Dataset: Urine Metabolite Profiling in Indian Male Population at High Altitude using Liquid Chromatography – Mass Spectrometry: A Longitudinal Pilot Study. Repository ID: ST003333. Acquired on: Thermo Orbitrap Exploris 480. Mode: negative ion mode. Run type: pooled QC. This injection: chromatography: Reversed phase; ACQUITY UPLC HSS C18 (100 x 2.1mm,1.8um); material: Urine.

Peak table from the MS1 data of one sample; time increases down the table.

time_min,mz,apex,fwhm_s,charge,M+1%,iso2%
7.21,375.0839,4.7e6,4,-,-,-
7.21,863.4259,3.4e6,16,-,-,-
7.21,336.1479,3.1e6,14,-,-,-
7.23,235.1333,1.9e7,4,-,-,-
7.23,745.3635,1.4e7,4,1,41,-
7.23,417.1754,1.3e7,21,1,21,-
7.23,407.1910,1.0e7,3,-,-,-
7.23,375.0744,1.0e7,5,-,-,-
7.23,373.1856,1.0e7,5,-,-,-
7.23,405.2118,9.5e6,13,1,22,-
7.23,669.2759,5.9e6,5,-,-,-
7.23,777.2984,5.5e6,5,-,-,-
7.23,290.1423,4.6e6,9,-,-,-
7.23,457.1163,3.6e6,5,-,-,-
7.23,281.1750,3.4e6,8,-,-,-
7.23,823.3736,3.0e6,11,-,-,-
7.23,805.3632,2.9e6,8,-,-,-
7.23,458.2100,2.9e6,9,-,-,-
7.24,327.1077,1.7e7,6,1,18,-
7.24,217.0170,1.5e7,7,-,-,-
7.24,391.2325,1.1e7,12,1,22,-
7.24,179.0708,1.1e7,4,-,-,-
7.24,355.1025,9.6e6,5,-,-,-
7.24,753.3326,8.0e6,8,-,-,-
7.24,685.2156,7.1e6,9,-,-,-
7.24,767.3117,6.6e6,5,-,-,-
7.24,687.2309,5.4e6,5,-,-,-
7.24,841.3843,4.3e6,7,-,-,-
7.24,507.2220,4.1e6,7,-,-,-
7.24,226.3908,3.9e6,11,-,-,-
7.24,783.3057,3.8e6,9,-,-,-
7.24,622.3212,3.6e6,4,-,-,-
7.24,414.1942,3.5e6,11,-,-,-
7.24,841.4203,3.5e6,5,-,-,-
7.24,567.1162,3.5e6,17,-,-,-
7.24,853.3840,2.8e6,15,-,-,-
7.24,655.2957,2.8e6,4,-,-,-
7.24,525.2326,2.6e6,18,-,-,-
7.24,759.2878,2.5e6,4,-,-,-
7.26,281.1386,1.9e7,7,-,-,-
7.26,771.2881,1.6e7,4,-,-,-
7.26,855.3998,1.3e7,5,-,-,-
7.26,463.2324,1.1e7,6,1,34,-
7.26,771.3430,1.0e7,5,1,54,19
7.26,895.3944,8.8e6,3,-,-,-
7.26,673.2517,7.3e6,9,-,-,-
7.26,403.2325,6.7e6,16,-,-,-
7.26,367.2114,6.3e6,5,-,-,-
7.26,843.4005,5.7e6,5,-,-,-
7.26,285.0430,5.7e6,6,-,-,-
7.26,549.1633,5.2e6,6,-,-,-
7.26,857.4158,5.2e6,5,-,-,-
7.26,473.1804,4.6e6,5,-,-,-
7.26,759.3424,4.2e6,6,-,-,-
7.26,915.4564,3.7e6,6,-,-,-
7.26,323.1491,3.1e6,6,-,-,-
7.26,361.0918,2.5e6,7,-,-,-
7.28,553.1370,1.8e7,10,1,32,-
7.28,769.3271,1.4e7,7,1,41,-
7.28,408.1473,1.3e7,4,-,-,-
7.28,212.1286,1.3e7,5,-,-,-
7.28,274.1111,1.1e7,6,-,-,-
7.28,381.1366,1.1e7,5,-,-,-
7.28,811.3559,1.0e7,5,1,52,-
7.28,529.2640,8.1e6,21,1,33,-
7.28,355.1751,8.1e6,8,-,-,-
7.28,757.3632,5.3e6,6,-,-,-
7.28,358.1319,4.6e6,6,-,-,-
7.28,897.4092,3.6e6,7,-,-,-
7.28,363.2013,3.2e6,17,-,-,-
7.28,375.1652,2.9e6,9,-,-,-
7.28,829.3841,2.8e6,16,-,-,-
7.29,532.3112,1.1e7,4,1,30,-
7.29,319.1213,8.8e6,6,-,-,-
7.29,725.2829,8.6e6,6,1,34,-
7.29,365.1230,7.5e6,7,-,-,-
7.29,169.1229,7.1e6,11,-,-,-
7.29,341.1595,5.4e6,7,-,-,-
7.29,445.1886,3.8e6,6,-,-,-
7.29,811.3371,3.7e6,7,-,-,-
7.29,369.1907,3.4e6,22,-,-,-
7.29,483.1857,3.2e6,5,-,-,-
7.29,263.0045,3.1e6,4,-,-,-
7.29,360.1475,3.1e6,15,-,-,-
7.29,728.3018,2.9e6,9,-,-,-
7.29,519.3159,2.7e6,5,-,-,-
7.31,441.1752,2.0e7,9,-,-,-
7.31,267.1230,1.2e7,5,-,-,-
7.31,497.2377,9.9e6,5,-,-,-
7.31,237.1125,9.8e6,5,-,-,-
7.31,671.2904,8.4e6,6,-,-,-
7.31,461.1837,7.3e6,10,-,-,-
7.31,351.1438,6.1e6,8,-,-,-
7.31,755.3115,4.4e6,12,-,-,-
7.31,713.2467,3.8e6,5,-,-,-
7.31,149.0604,3.6e6,8,-,-,-
7.31,359.2063,3.2e6,7,-,-,-
7.31,674.3093,3.0e6,7,-,-,-
7.33,511.2533,1.2e7,6,1,31,-
7.33,413.1990,1.1e7,5,-,-,-
7.33,305.1597,9.1e6,4,-,-,-
7.33,165.0916,8.6e6,6,-,-,-
7.33,671.2366,8.2e6,6,1,46,-
7.33,659.2366,8.0e6,6,1,26,-
7.33,244.0320,7.7e6,8,-,-,-
7.33,749.3034,7.2e6,6,-,-,-
7.33,633.2209,5.8e6,4,-,-,-
7.33,531.2796,5.7e6,8,-,-,-
7.33,673.2696,5.5e6,8,-,-,-
7.33,255.1231,5.5e6,8,-,-,-
7.33,839.4052,5.4e6,7,-,-,-
7.33,487.1596,5.4e6,4,-,-,-
7.33,677.2464,5.4e6,5,-,-,-
7.33,703.2625,4.9e6,6,-,-,-
7.33,807.3791,4.8e6,8,-,-,-
7.33,332.1423,4.2e6,11,-,-,-
7.33,673.2157,3.7e6,6,-,-,-
7.33,547.1805,3.2e6,4,-,-,-
7.33,707.2540,2.9e6,6,-,-,-
7.34,299.0950,2.0e7,7,1,21,-
7.34,585.1632,1.6e7,5,-,-,-
7.34,215.1282,1.5e7,6,-,-,-
7.34,465.2479,1.3e7,5,-,-,-
7.34,421.1492,1.0e7,5,-,-,-
7.34,148.0526,9.9e6,5,-,-,-
7.34,325.1648,9.8e6,9,1,24,-
7.34,657.2209,8.5e6,6,-,-,-
7.34,755.2935,7.1e6,6,1,38,-
7.34,675.2311,4.5e6,11,-,-,-
7.34,731.2930,4.4e6,6,-,-,-
7.34,255.9236,3.5e6,4,-,-,-
7.34,657.2571,3.4e6,9,-,-,-
7.34,777.3532,3.1e6,5,-,-,-
7.34,655.2413,3.0e6,5,-,-,-
7.36,725.2466,2.0e7,4,1,33,-
7.36,253.1074,1.7e7,4,-,-,-
7.36,315.1805,1.6e7,6,1,25,-
7.36,423.1648,1.2e7,5,-,-,-
7.36,348.1475,1.0e7,5,-,-,-
7.36,651.2099,6.7e6,3,-,-,-
7.36,363.1649,6.4e6,4,-,-,-
7.36,355.1387,6.2e6,5,-,-,-
7.36,226.3902,5.3e6,18,-,-,-
7.36,661.2700,5.2e6,4,-,-,-
7.36,403.1055,4.8e6,6,-,-,-
7.36,709.2688,4.4e6,6,-,-,-
7.38,587.1789,1.8e7,5,-,-,-
7.38,509.2741,1.7e7,6,-,-,-
7.38,405.2480,1.3e7,6,1,26,-
7.38,441.1576,1.2e7,5,-,-,-
7.38,663.2854,1.2e7,4,-,-,-
7.38,279.1230,7.0e6,6,-,-,-
7.38,631.2049,5.7e6,6,-,-,-
7.38,673.3060,5.6e6,11,-,-,-
7.38,727.2986,5.5e6,10,-,-,-
7.38,342.1006,5.3e6,5,-,-,-
7.38,697.2696,3.6e6,4,-,-,-
7.38,643.2413,3.2e6,9,-,-,-
7.38,437.1804,3.2e6,11,-,-,-
7.38,127.0147,2.8e6,105,-,-,-
7.39,193.0348,1.9e7,7,-,-,-
7.39,711.2852,1.2e7,4,-,-,-
7.39,441.1389,1.0e7,5,-,-,-
7.39,731.3112,1.0e7,4,-,-,-
7.39,167.1072,8.1e6,5,-,-,-
7.39,269.1023,8.0e6,6,-,-,-
7.39,432.1944,7.0e6,16,-,-,-
7.39,751.3164,7.0e6,7,1,37,38
7.39,349.2009,6.4e6,4,-,-,-
7.39,701.2463,6.3e6,6,-,-,-
7.39,379.1153,5.2e6,7,-,-,-
7.39,757.3270,5.2e6,7,-,-,-
7.39,641.3522,4.9e6,5,-,-,-
7.39,442.1787,4.4e6,8,-,-,-
7.39,729.3141,4.0e6,5,-,-,-
7.39,265.1437,3.7e6,12,-,-,-
7.39,381.0276,3.2e6,6,-,-,-
7.39,773.3581,2.9e6,9,-,-,-
7.39,371.2064,2.7e6,26,-,-,-
7.39,773.3033,2.6e6,6,-,-,-
7.41,354.1006,1.9e7,5,1,18,-
7.41,560.1615,1.1e7,5,-,-,-
7.41,327.1805,1.0e7,8,-,-,-
7.41,267.0901,7.5e6,4,-,-,-
7.41,220.9675,7.4e6,5,-,-,-
7.41,477.2326,6.0e6,5,-,-,-
7.41,181.1229,5.6e6,12,-,-,-
7.41,337.1647,5.3e6,6,-,-,-
7.41,546.2902,4.4e6,7,-,-,-
7.41,699.3215,4.0e6,7,-,-,-
7.41,367.1510,3.5e6,5,-,-,-
7.41,745.3629,3.1e6,4,-,-,-
7.41,222.9645,2.7e6,4,-,-,-
7.41,397.2219,2.6e6,9,-,-,-
7.43,297.1811,2.0e7,5,-,-,-
7.43,511.2171,2.0e7,5,-,-,-
7.43,467.2636,1.5e7,5,-,-,-
7.43,553.2276,1.5e7,4,-,-,-
7.43,497.2741,1.1e7,6,1,36,-
7.43,162.0226,1.0e7,8,-,-,-
7.43,567.3160,1.0e7,6,1,35,-
7.43,663.3581,8.2e6,4,-,-,-
7.43,319.1753,7.4e6,12,-,-,-
7.43,272.0954,6.7e6,9,-,-,-
7.43,410.1266,6.3e6,5,-,-,-
7.43,439.1961,6.1e6,17,-,-,-
7.43,497.2015,5.5e6,8,-,-,-
7.43,759.3790,3.1e6,8,-,-,-
7.45,377.0689,1.2e7,7,1,27,-
7.45,513.2691,1.0e7,6,1,34,-
7.45,353.1231,7.8e6,9,-,-,-
7.45,705.2777,6.9e6,5,-,-,-
7.45,596.2731,6.8e6,7,-,-,-
7.45,755.3292,5.3e6,4,-,-,-
7.45,238.0770,4.6e6,26,-,-,-
7.45,739.3531,3.8e6,5,-,-,-
7.46,333.1547,1.5e7,7,-,-,-
7.46,455.1909,8.3e6,10,-,-,-
7.46,237.1126,7.1e6,5,-,-,-
7.46,224.1286,6.5e6,5,-,-,-
7.46,973.5346,6.3e6,5,-,-,-
7.46,375.0743,6.2e6,6,-,-,-
7.46,675.3575,4.1e6,8,-,-,-
7.46,237.0221,4.0e6,4,-,-,-
7.46,774.3670,3.5e6,6,-,-,-
7.46,775.3177,2.9e6,11,-,-,-
7.48,283.1179,1.5e7,4,-,-,-
7.48,391.1962,1.4e7,5,-,-,-
7.48,183.1022,1.2e7,5,-,-,-
7.48,317.1597,1.2e7,5,-,-,-
7.48,155.1074,8.7e6,5,-,-,-
7.48,385.1493,7.5e6,5,-,-,-
7.48,318.1373,5.6e6,6,-,-,-
7.48,340.0850,5.6e6,6,-,-,-
7.48,282.9910,5.0e6,13,-,-,-
7.48,464.3004,4.7e6,4,-,-,-
7.48,332.1529,4.6e6,4,-,-,-
7.48,365.1593,4.5e6,10,-,-,-
7.48,661.2519,4.3e6,17,-,-,-
7.48,783.3423,3.9e6,8,-,-,-
7.48,252.0378,3.7e6,3,-,-,-
7.48,687.3579,3.3e6,7,-,-,-
7.48,841.3837,3.3e6,7,-,-,-
7.48,769.3634,3.0e6,10,-,-,-
7.48,845.4157,2.5e6,7,-,-,-
7.50,441.2117,1.9e7,7,1,20,-
7.50,377.1806,1.3e7,5,-,-,-
7.50,304.1580,8.4e6,4,-,-,-
7.50,517.3004,7.2e6,7,-,-,-
7.50,677.3370,6.7e6,5,1,34,-
7.50,419.2275,6.7e6,13,-,-,-
7.50,321.1810,6.6e6,6,-,-,-
7.50,273.1337,5.3e6,4,-,-,-
7.50,648.3023,5.1e6,6,-,-,-
7.50,711.3216,3.5e6,6,-,-,-
7.50,353.0326,3.3e6,5,-,-,-
7.50,566.3317,2.6e6,5,-,-,-
7.50,427.2325,2.5e6,6,-,-,-
7.51,273.0760,1.7e7,4,-,-,-
7.51,443.1912,1.3e7,13,1,24,-
7.51,366.1005,1.2e7,6,-,-,-
7.51,509.2377,1.1e7,5,1,28,-
7.51,357.2636,1.0e7,5,-,-,-
7.51,300.1808,9.5e6,4,-,-,-
7.51,257.1751,9.0e6,5,-,-,-
7.51,355.1751,7.8e6,10,-,-,-
7.51,691.3165,7.5e6,4,-,-,-
7.51,689.3371,7.4e6,6,-,-,-
7.51,528.2623,7.4e6,7,-,-,-
7.51,430.2068,7.2e6,4,-,-,-
7.51,475.2171,6.0e6,7,-,-,-
7.51,402.1943,5.7e6,10,-,-,-
7.51,329.1961,5.1e6,8,-,-,-
7.51,267.0430,5.1e6,53,-,-,-
7.51,169.1229,4.8e6,7,-,-,-
7.51,331.2118,4.7e6,4,-,-,-
7.51,422.1267,3.4e6,5,-,-,-
7.51,287.1855,2.9e6,14,-,-,-
7.51,525.2327,2.9e6,8,-,-,-
7.51,393.2401,2.8e6,4,-,-,-
7.51,379.1517,2.7e6,8,-,-,-
7.51,471.2585,2.5e6,4,-,-,-
7.53,239.1282,1.1e7,6,-,-,-
7.53,199.8044,5.8e6,10,-,-,-
7.53,353.1595,5.8e6,13,1,26,-
7.53,351.1803,4.5e6,11,-,-,-
7.53,356.1162,4.1e6,5,-,-,-
7.53,179.0709,2.7e6,9,-,-,-
7.53,501.2692,2.5e6,45,-,-,-
7.55,215.1282,1.2e7,4,-,-,-
7.55,809.4309,1.0e7,5,1,50,-
7.55,927.4927,7.4e6,6,1,54,-
7.55,851.4233,5.7e6,4,-,-,-
7.55,412.1789,3.9e6,9,-,-,-
7.55,539.2847,3.6e6,9,-,-,-
7.55,814.3230,3.0e6,8,-,-,-
7.55,345.1366,2.5e6,4,-,-,-
7.56,341.1959,2.0e7,7,1,23,-
7.56,818.3404,1.4e7,4,1,46,-
7.56,861.3735,1.3e7,5,1,53,-
7.56,796.2470,1.0e7,3,-,-,-
7.56,267.1230,8.8e6,8,-,-,-
7.56,419.2637,8.8e6,6,1,20,-
7.56,827.4049,7.9e6,7,-,-,-
7.56,319.1213,6.4e6,8,-,-,-
7.56,797.4305,6.3e6,4,1,38,-
7.56,829.3298,6.1e6,5,-,-,-
7.56,709.2880,5.8e6,5,-,-,-
7.56,515.2846,5.4e6,6,-,-,-
7.56,426.1579,5.2e6,5,-,-,-
7.56,687.1945,5.1e6,5,-,-,-
7.56,272.1282,4.8e6,6,-,-,-
7.56,897.4459,4.4e6,7,-,-,-
7.56,252.1315,4.3e6,8,-,-,-
7.56,214.1443,4.2e6,5,-,-,-
7.56,469.2066,4.2e6,19,-,-,-
7.56,753.3681,3.0e6,6,-,-,-
7.56,277.1074,2.9e6,5,-,-,-
7.56,565.3002,2.8e6,6,-,-,-
7.56,475.2535,2.6e6,38,-,-,-
7.58,501.2244,2.0e7,5,1,35,36
7.58,883.4672,1.1e7,5,1,69,-
7.58,762.2779,7.7e6,6,-,-,-
7.58,653.2255,6.1e6,4,-,-,-
7.58,101.0465,5.2e6,4,-,-,-
7.58,103.5013,4.4e6,4,-,-,-
7.58,423.1469,4.0e6,5,-,-,-
7.58,871.3583,3.8e6,4,-,-,-
7.58,843.3995,3.4e6,9,-,-,-
7.58,293.0480,3.2e6,5,-,-,-
7.58,252.0377,3.0e6,26,-,-,-
7.58,372.1475,2.9e6,9,-,-,-
7.58,464.2569,2.9e6,16,-,-,-
7.60,455.2273,1.7e7,8,1,25,-
7.60,287.1492,1.5e7,6,1,18,-
7.60,413.1991,9.3e6,12,1,34,-
7.60,879.4749,8.0e6,4,1,46,-
7.60,755.3479,7.5e6,4,-,-,-
7.60,893.4514,7.0e6,5,1,76,-
7.60,899.4617,6.8e6,5,1,76,-
7.60,267.1593,6.4e6,6,-,-,-
7.60,860.4232,5.7e6,4,-,-,-
7.60,327.0899,5.5e6,10,-,-,-
7.60,789.3165,5.4e6,5,-,-,-
7.60,877.3683,5.1e6,5,1,53,-
7.60,857.3790,4.5e6,6,1,45,-
7.60,953.5087,4.4e6,5,1,45,-
7.60,799.4464,3.8e6,5,-,-,-
7.60,362.1632,3.2e6,15,-,-,-
7.60,838.3296,2.9e6,5,-,-,-
7.60,387.1834,2.6e6,8,-,-,-
7.60,839.4041,2.6e6,15,-,-,-
7.60,997.4562,2.5e6,4,-,-,-
7.61,394.1682,9.2e6,6,1,31,-
7.61,855.4359,8.2e6,4,1,42,-
7.61,384.1838,7.9e6,6,1,21,-
7.61,813.3164,7.2e6,6,-,-,-
7.61,895.4677,5.6e6,3,-,-,-
7.61,811.4462,5.4e6,7,1,50,-
7.61,715.3164,4.8e6,4,-,-,-
7.61,400.1789,3.8e6,5,-,-,-
7.61,823.4455,3.7e6,5,-,-,-
7.63,953.4360,8.9e6,4,-,-,-
7.63,417.2480,6.4e6,6,-,-,-
7.63,353.1959,6.4e6,10,-,-,-
7.63,298.1651,4.8e6,5,-,-,-
7.63,715.3528,4.1e6,6,-,-,-
7.63,783.3795,3.3e6,9,-,-,-
7.63,739.3165,3.2e6,4,-,-,-
7.63,405.1311,3.0e6,9,-,-,-
7.63,799.3732,2.6e6,6,-,-,-
7.65,457.2066,1.8e7,13,1,26,-
7.65,607.3471,1.2e7,7,1,32,-
7.65,360.1840,8.9e6,5,-,-,-
7.65,379.1210,7.9e6,18,1,34,-
7.65,621.3263,5.1e6,6,-,-,-
7.65,209.1177,4.4e6,8,-,-,-
7.65,342.1735,4.2e6,4,-,-,-
7.65,431.2636,2.8e6,8,-,-,-
7.66,313.1107,1.7e7,7,1,19,-
7.66,183.1385,1.4e7,6,-,-,-
7.66,425.1628,1.3e7,5,1,27,-
7.66,463.2536,9.7e6,11,-,-,-
7.66,234.1129,9.2e6,4,-,-,-
7.66,779.3474,9.2e6,4,1,50,-
7.66,448.3055,7.5e6,4,-,-,-
7.66,369.1730,5.8e6,9,-,-,-
7.66,764.3302,5.7e6,5,-,-,-
7.66,781.3635,5.1e6,4,-,-,-
7.66,455.1732,3.4e6,4,-,-,-
7.66,429.2480,3.0e6,23,-,-,-
7.66,381.1367,3.0e6,6,-,-,-
7.66,228.1315,2.9e6,8,-,-,-
7.66,389.2169,2.7e6,19,-,-,-
7.66,377.2169,2.6e6,13,-,-,-
7.68,819.3789,1.9e7,4,1,44,-
7.68,425.1805,1.7e7,6,-,-,-
7.68,445.2066,1.5e7,11,1,21,-
7.68,526.2465,1.5e7,8,1,34,-
7.68,261.0431,1.3e7,9,1,12,-
